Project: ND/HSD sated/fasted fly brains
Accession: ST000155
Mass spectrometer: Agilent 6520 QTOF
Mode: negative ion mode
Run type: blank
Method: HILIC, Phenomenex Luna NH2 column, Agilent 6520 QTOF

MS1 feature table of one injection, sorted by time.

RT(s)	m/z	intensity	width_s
809	253.018	6.0e2	21
809	174.058	5.3e2	23
810	691.977	1.3e3	16
810	983.998	7.3e2	23
811	274.880	6.2e2	16
812	171.140	1.1e3	21
812	352.863	7.4e2	14
812	177.037	6.8e2	11
812	208.069	5.9e2	18
814	366.886	6.9e2	15
814	186.972	5.9e2	22
815	120.035	6.2e2	22
816	156.987	1.1e3	58
816	227.202	6.0e2	9
816	129.092	5.2e2	19
818	270.932	8.4e2	17
818	192.067	5.7e2	18
819	293.892	5.5e2	21
820	274.878	5.6e2	8
820	396.860	5.3e2	5
821	204.912	1.1e3	37
821	370.867	7.3e2	38
823	150.942	8.6e2	29
825	230.913	5.5e2	16
826	152.936	7.4e2	33
827	94.981	1.3e3	78
827	137.935	6.2e2	26
827	233.047	6.1e2	14
827	293.889	5.8e2	10
830	199.169	5.2e2	24
832	188.936	5.4e2	27
833	212.912	8.5e2	58
833	293.892	6.5e2	12
834	254.959	1.1e3	43
835	325.018	6.8e2	50
835	248.872	6.7e2	31
836	247.043	1.2e3	57
836	98.952	1.1e3	42
837	174.061	5.8e2	14
838	294.888	8.3e2	37
839	270.928	9.4e2	23
839	198.956	6.8e2	8
840	227.201	5.7e2	79
840	173.078	5.5e2	20
841	208.070	5.9e2	10
842	137.935	8.0e2	12
842	129.091	5.9e2	21
842	366.885	5.4e2	24
843	956.979	9.4e2	13
843	287.912	7.4e2	27
844	253.020	5.8e2	27
845	152.934	7.9e2	6
845	249.026	6.7e2	7
846	330.901	8.5e2	27
847	1000.930	1.2e3	9
847	248.867	8.7e2	11
847	120.038	5.2e2	18
848	121.029	8.7e2	48
849	366.887	6.0e2	14
849	230.912	5.2e2	18
850	177.040	6.6e2	25
852	270.932	9.1e2	10
852	150.939	7.9e2	16
852	287.908	5.8e2	10
852	337.899	5.4e2	26
853	325.015	8.4e2	13
853	274.879	8.1e2	6
854	254.903	6.7e2	4
855	138.941	1.3e3	12
855	214.919	1.2e3	15
856	220.886	1.1e3	60
856	354.849	6.7e2	21
856	198.958	6.4e2	9
859	396.866	6.1e2	13
860	254.901	6.0e2	14
860	233.046	5.6e2	6
861	283.262	1.1e3	12
861	121.030	8.9e2	27
861	192.953	8.5e2	29
862	208.069	8.9e2	19
862	325.021	6.7e2	7
862	199.169	5.9e2	59
863	196.906	9.6e2	26
864	217.003	8.6e2	22
864	140.938	6.5e2	12
864	253.018	5.6e2	13
865	165.019	7.0e2	12
866	352.855	1.0e3	17
866	235.181	8.2e2	59
866	335.901	5.7e2	15
866	311.900	5.7e2	16
867	283.265	8.4e2	8
867	337.895	6.9e2	24
867	212.914	6.6e2	9
868	270.927	1.2e3	17
868	396.859	8.7e2	10
868	208.072	5.3e2	15
869	173.076	6.6e2	12
870	294.886	6.5e2	5
871	247.039	1.2e3	17
